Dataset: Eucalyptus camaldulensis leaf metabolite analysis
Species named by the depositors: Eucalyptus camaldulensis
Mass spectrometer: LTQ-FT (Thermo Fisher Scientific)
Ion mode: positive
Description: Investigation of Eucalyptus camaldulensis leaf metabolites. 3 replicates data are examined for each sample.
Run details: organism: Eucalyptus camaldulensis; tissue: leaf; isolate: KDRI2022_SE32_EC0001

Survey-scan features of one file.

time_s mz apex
2020 457.075 1.9e4
2020 503.192 1.8e4
2020 499.219 1.6e4
2020 891.293 1.4e4
2022 671.220 5.6e4
2022 803.334 2.0e4
2022 693.202 1.8e4
2022 482.171 1.6e4
2022 393.105 1.5e4
2022 441.247 1.3e4
2022 607.266 1.1e4
2023 427.194 3.7e4
2023 393.121 1.6e4
2023 561.206 1.4e4
2023 464.250 1.2e4
2024 667.299 2.8e4
2024 688.247 1.3e4
2024 388.155 1.1e4
2026 539.284 4.6e4
2027 373.222 5.1e4
2027 517.302 1.5e4
2027 649.178 1.2e4
2029 399.118 4.5e4
2029 422.239 3.9e4
2029 543.172 3.6e4
2029 534.328 3.3e4
2029 580.156 2.8e4
2029 499.291 2.2e4
2029 843.457 1.8e4
2029 666.205 1.7e4
2029 387.202 1.2e4
2029 585.125 1.1e4
2030 453.173 5.9e4
2030 309.998 4.3e4
2030 341.095 4.2e4
2030 1138.388 3.9e4
2030 1143.342 3.7e4
2030 379.039 3.2e4
2030 535.216 2.1e4
2030 1169.462 2.0e4
2030 373.213 1.9e4
2030 561.183 1.9e4
2030 551.141 1.9e4
2030 395.194 1.4e4
2030 625.277 1.3e4
2030 645.136 1.2e4
2032 380.035 7.0e4
2032 610.213 1.9e4
2032 269.139 1.7e4
2032 1008.396 1.7e4
2033 523.219 7.0e4
2033 475.218 1.4e4
2033 553.263 1.3e4
2033 507.185 1.2e4
2033 548.212 1.2e4
2034 588.230 3.4e4
2034 431.192 3.4e4
2034 453.160 1.3e4
2036 659.305 3.8e4
2036 545.200 2.7e4
2036 502.229 1.9e4
2036 497.200 1.6e4
2036 485.202 1.2e4
2037 385.176 3.3e4
2037 547.237 3.1e4
2037 791.348 2.2e4
2037 1123.651 1.1e4
2037 660.214 1.1e4
2039 491.249 1.8e4
2040 464.091 5.9e4
2040 236.184 3.1e4
2040 508.276 2.1e4
2040 543.184 2.0e4
2040 513.231 1.9e4
2040 223.133 1.5e4
2042 521.203 7.6e4
2042 810.401 2.0e4
2042 477.231 1.9e4
2042 810.372 1.9e4
2042 811.922 1.6e4
2043 947.152 4.0e4
2043 441.246 1.9e4
2043 933.174 1.7e4
2043 942.197 1.4e4
2043 558.219 1.4e4
2043 1071.362 1.2e4
2044 463.073 6.7e4
2044 287.055 2.5e4
2044 691.224 1.4e4
2044 610.275 1.2e4
2046 501.270 1.7e4
2047 431.192 3.8e4
2047 441.210 1.2e4
2049 269.139 1.3e4
2050 563.234 6.7e4
2050 585.216 5.2e4
2050 540.948 1.7e4
2050 433.205 1.7e4
2050 611.288 1.7e4
2050 428.249 1.4e4
2050 380.022 1.4e4
2052 506.224 4.5e4
2052 475.122 3.9e4
2052 511.161 2.6e4
2052 453.140 2.1e4
2052 489.197 1.9e4
2052 460.218 1.6e4
2053 470.166 4.0e4
2053 376.028 3.3e4
2053 465.174 1.4e4
2054 516.208 4.5e4
2054 379.039 3.0e4
2054 499.179 2.8e4
2054 609.294 2.7e4
2054 557.260 2.4e4
2054 574.287 1.7e4
2054 639.228 1.5e4
2054 1123.725 1.3e4
2056 235.177 4.5e4
2056 521.164 3.8e4
2056 454.171 2.5e4
2056 390.095 1.7e4
2056 459.127 1.4e4
2057 547.237 2.3e4
2057 445.205 1.9e4
2057 1102.703 1.8e4
2059 579.242 2.7e4
2061 681.165 6.8e4
2061 481.169 6.6e4
2061 676.210 6.5e4
2061 496.276 2.4e4
2061 476.213 2.1e4
2061 809.326 1.7e4
2061 501.231 1.5e4
2063 539.284 4.0e4
2063 652.225 2.4e4
2063 534.328 2.4e4
2063 459.187 1.9e4
2065 549.232 1.6e4
2065 587.268 1.5e4
2065 527.249 1.2e4
2066 271.188 2.4e4
2066 549.253 1.9e4
2066 473.239 1.8e4
2066 843.456 1.6e4
2066 540.613 1.4e4
2066 553.262 1.2e4
2068 597.180 5.6e4
2068 436.291 5.2e4
2068 575.198 3.8e4
2068 465.103 2.9e4
2068 1166.416 2.5e4
2068 413.133 2.3e4
2068 495.221 1.8e4
2068 811.341 1.1e4
2070 575.210 2.0e4
2072 441.246 5.5e4
2072 271.188 2.5e4
2072 329.160 1.6e4
2072 441.232 1.2e4
2074 486.234 4.0e4
2074 311.149 3.1e4
2074 570.292 3.0e4
2074 575.247 2.6e4
2074 625.227 2.1e4
2074 544.276 1.6e4
2074 627.230 1.4e4
2077 533.214 2.6e4
2077 551.305 2.4e4
2077 539.588 1.8e4
2077 359.748 1.5e4
2078 473.187 7.3e4
2078 490.212 7.3e4
2078 962.425 7.2e4
2078 549.161 6.7e4
2078 967.317 4.2e4
2078 668.219 3.8e4
2078 490.237 3.6e4
2078 967.358 3.6e4
2078 961.133 3.5e4
2078 239.124 3.2e4
2078 311.142 2.7e4
2078 1141.500 2.4e4
2078 514.229 2.1e4
2078 311.153 1.1e4
2080 1027.403 7.7e4
2080 533.234 6.2e4
2080 1087.424 6.1e4
2080 555.216 5.1e4
2080 309.998 4.3e4
2080 522.187 3.2e4
2080 1081.479 2.9e4
2080 447.093 2.7e4
2080 495.155 2.0e4
2080 293.139 1.9e4
2080 555.194 1.7e4
2080 1123.596 1.1e4
2082 376.028 3.2e4
2082 550.261 2.5e4
2082 521.203 2.3e4
2082 239.126 1.8e4
2082 673.175 1.6e4
2082 473.176 1.3e4
2082 551.215 1.3e4
2085 531.281 3.7e4
2085 537.269 2.2e4
2085 1119.730 2.0e4
2085 428.250 1.5e4
2086 480.245 3.7e4
2086 627.243 3.4e4
2086 441.210 3.1e4
2086 436.218 2.6e4
2086 441.174 2.3e4
2086 547.276 2.0e4
2086 1014.472 1.8e4
2086 553.264 1.4e4
2086 485.200 1.3e4
2086 631.295 1.3e4
2088 399.227 5.3e4
2088 602.282 2.8e4
2088 525.234 2.2e4
2089 555.279 3.1e4
2089 607.238 2.5e4
2089 539.283 1.6e4
2089 275.092 1.1e4
2091 463.088 2.8e4
2091 517.302 1.9e4
2092 678.371 4.5e4
2092 661.344 3.1e4
2092 683.327 3.0e4
2092 509.202 2.5e4
2092 491.192 2.3e4
2092 551.249 1.8e4
2092 619.237 1.5e4
2092 469.205 1.1e4
2094 420.223 5.9e4
2094 389.181 4.5e4
2094 503.250 1.7e4
2094 425.166 1.3e4
2095 477.231 3.9e4
2095 355.139 1.9e4
2095 464.250 1.7e4
2095 411.163 1.6e4
2096 718.330 4.8e4
2096 616.297 4.6e4
2096 377.042 4.2e4
2096 570.253 4.1e4
2096 723.285 2.8e4
2096 579.242 1.2e4
2098 500.250 6.0e4
2098 439.231 3.8e4
2098 505.205 3.7e4
2098 667.299 3.7e4
2098 961.135 2.7e4
2100 811.305 6.7e4
2100 515.286 4.8e4
2100 545.331 4.5e4
2100 287.055 3.7e4
2100 532.313 3.5e4
2100 537.268 2.1e4
2100 249.206 1.9e4
2100 557.261 1.7e4
2100 627.243 1.6e4
2101 498.234 3.7e4
2101 493.169 3.6e4
2101 1012.457 1.5e4
2101 293.138 1.4e4
2103 419.104 4.2e4
2103 379.039 3.5e4
2103 998.442 2.4e4
2103 519.221 2.3e4
2103 488.214 1.9e4
2103 239.124 1.2e4
2105 550.250 7.7e4
2105 514.265 5.3e4
2105 1030.468 4.3e4
2105 495.167 3.9e4
2105 613.214 3.1e4
2105 479.228 2.5e4
2105 490.212 2.4e4
2105 455.249 2.4e4
2105 611.288 1.8e4
2105 525.364 1.3e4
2107 456.245 4.8e4
2107 461.200 4.2e4
2109 563.247 7.7e4
2109 472.276 6.2e4
2109 477.232 5.5e4
2112 969.401 4.2e4
2112 359.750 1.4e4
2114 513.231 4.8e4
2114 491.250 2.6e4
2114 467.268 1.0e4
2115 627.230 2.6e4
2115 473.239 2.1e4
2115 539.542 1.4e4
2116 419.192 3.9e4
2116 531.208 1.7e4
2116 942.415 1.6e4
2118 811.305 5.1e4
2118 667.299 4.4e4
2118 523.348 2.1e4
2120 823.343 2.4e4
2120 439.231 2.3e4
2120 543.315 2.1e4
2123 1286.418 6.9e4
2123 502.229 6.4e4
2123 507.184 6.1e4
2123 635.170 3.1e4
2123 485.203 3.1e4
2123 652.195 2.9e4
2123 652.240 2.3e4
2123 996.427 1.9e4
2125 483.078 6.7e4
2125 617.188 5.5e4
2125 1100.459 4.7e4
2125 653.209 2.6e4
2125 236.184 2.5e4
2125 311.995 2.0e4
2125 502.211 2.0e4
2128 572.307 4.8e4
2128 577.263 3.9e4
2130 521.202 5.1e4
2130 484.255 2.5e4
2130 555.278 1.3e4
2132 532.312 5.3e4
2132 307.994 1.3e4
2132 466.250 1.2e4
2133 308.001 7.3e4
2133 309.998 5.3e4
2133 607.298 4.7e4
2133 481.160 2.3e4
2133 610.213 1.8e4
2133 612.210 1.4e4
2133 610.275 1.1e4
2135 385.186 6.5e4
2135 1019.343 4.6e4
2135 481.179 3.9e4
2135 516.218 2.5e4
2135 516.190 1.9e4
2135 249.206 1.6e4
2135 653.229 1.2e4
2137 654.241 7.5e4
2137 235.177 4.4e4
2137 485.093 3.8e4
2137 659.197 3.3e4
2137 376.028 3.1e4
2137 679.299 2.7e4
2137 385.150 2.2e4
2137 507.187 2.0e4
2137 469.354 1.7e4
2137 518.225 1.6e4
2137 405.166 1.1e4
2138 499.291 5.1e4
2138 539.284 4.8e4
2138 534.328 2.5e4
2138 347.171 1.5e4
2140 397.149 3.6e4
2140 471.257 2.9e4
2140 464.250 2.0e4
2142 415.194 5.6e4
2142 417.210 2.9e4
2142 701.303 2.8e4
2142 571.203 2.4e4
2142 526.229 1.8e4
2142 483.184 1.1e4
2145 701.173 5.8e4
2145 701.139 1.1e4
2146 483.221 6.8e4
2146 625.214 3.0e4
2146 642.241 2.2e4
2148 795.348 6.6e4
2148 795.302 1.3e4
2149 517.301 3.5e4
2152 447.227 5.3e4
2152 849.472 4.6e4
2152 681.395 4.2e4
2152 442.251 3.7e4
2152 866.479 3.1e4
2152 521.203 3.1e4
2152 871.401 2.6e4
2152 610.259 1.6e4
2154 703.391 6.9e4
2154 516.281 6.5e4
2154 521.236 6.3e4
2154 425.239 5.1e4
2154 805.331 4.8e4
2154 309.998 4.2e4
2154 377.042 3.2e4
2154 1101.700 2.7e4
2154 359.755 1.9e4
2154 485.094 1.3e4
2155 1109.556 7.2e4
2155 519.208 4.9e4
2155 329.160 4.4e4
2155 359.749 2.3e4
2155 407.193 2.1e4
2155 539.642 1.8e4
2155 537.249 1.4e4
2157 810.402 1.4e4
